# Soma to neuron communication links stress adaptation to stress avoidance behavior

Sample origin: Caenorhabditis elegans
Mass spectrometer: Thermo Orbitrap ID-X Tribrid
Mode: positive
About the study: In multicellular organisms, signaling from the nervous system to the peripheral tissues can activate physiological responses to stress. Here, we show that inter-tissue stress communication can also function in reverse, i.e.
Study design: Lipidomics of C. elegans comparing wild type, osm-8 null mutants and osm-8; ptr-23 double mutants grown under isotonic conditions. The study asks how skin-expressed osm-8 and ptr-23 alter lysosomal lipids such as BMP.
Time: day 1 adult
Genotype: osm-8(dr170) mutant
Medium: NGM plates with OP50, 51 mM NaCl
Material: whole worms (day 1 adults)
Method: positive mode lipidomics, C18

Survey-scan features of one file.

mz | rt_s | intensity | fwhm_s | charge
516.3528 | 1097 | 1.8e5 | 8 | -
536.3426 | 1097 | 1.7e5 | 9 | -
534.3270 | 1097 | 1.7e5 | 18 | -
520.3113 | 1097 | 1.6e5 | 96 | -
454.2645 | 1097 | 1.6e5 | 225 | -
817.7152 | 1097 | 1.5e5 | 8 | -
564.3743 | 1097 | 1.5e5 | 12 | -
524.3428 | 1097 | 1.4e5 | 8 | -
319.1944 | 1097 | 1.4e5 | 30 | -
410.2747 | 1097 | 1.4e5 | 20 | -
550.3219 | 1097 | 1.4e5 | 17 | -
562.3581 | 1097 | 1.4e5 | 15 | -
346.2587 | 1097 | 1.3e5 | 15 | -
500.3217 | 1097 | 1.3e5 | 12 | -
516.3164 | 1097 | 1.2e5 | 9 | -
414.2846 | 1097 | 1.1e5 | 31 | -
486.3058 | 1097 | 1.1e5 | 15 | -
502.3007 | 1097 | 1.1e5 | 27 | -
780.5684 | 1097 | 1.1e5 | 14 | -
410.2382 | 1097 | 1.1e5 | 9 | -
578.3531 | 1097 | 1.1e5 | 29 | -
604.4051 | 1097 | 1.0e5 | 11 | -
548.3426 | 1097 | 1.0e5 | 23 | -
536.3063 | 1097 | 9.9e4 | 23 | -
697.6811 | 1098 | 8.4e5 | 8 | 1
714.6240 | 1098 | 4.6e5 | 14 | 1
742.6919 | 1098 | 4.5e5 | 6 | 1
710.6767 | 1098 | 3.6e5 | 6 | 1
679.5867 | 1098 | 2.5e5 | 6 | -
408.2227 | 1098 | 1.5e5 | 210 | -
492.3162 | 1098 | 1.4e5 | 20 | -
392.3004 | 1098 | 1.3e5 | 20 | -
770.7229 | 1100 | 6.5e5 | 6 | 1
725.6650 | 1100 | 6.5e5 | 6 | 1
768.7071 | 1100 | 3.5e5 | 5 | -
697.5973 | 1100 | 2.4e5 | 6 | -
783.7181 | 1100 | 2.1e5 | 6 | -
742.6561 | 1100 | 1.9e5 | 9 | 1
747.6471 | 1100 | 1.9e5 | 6 | -
812.7705 | 1100 | 1.8e5 | 6 | -
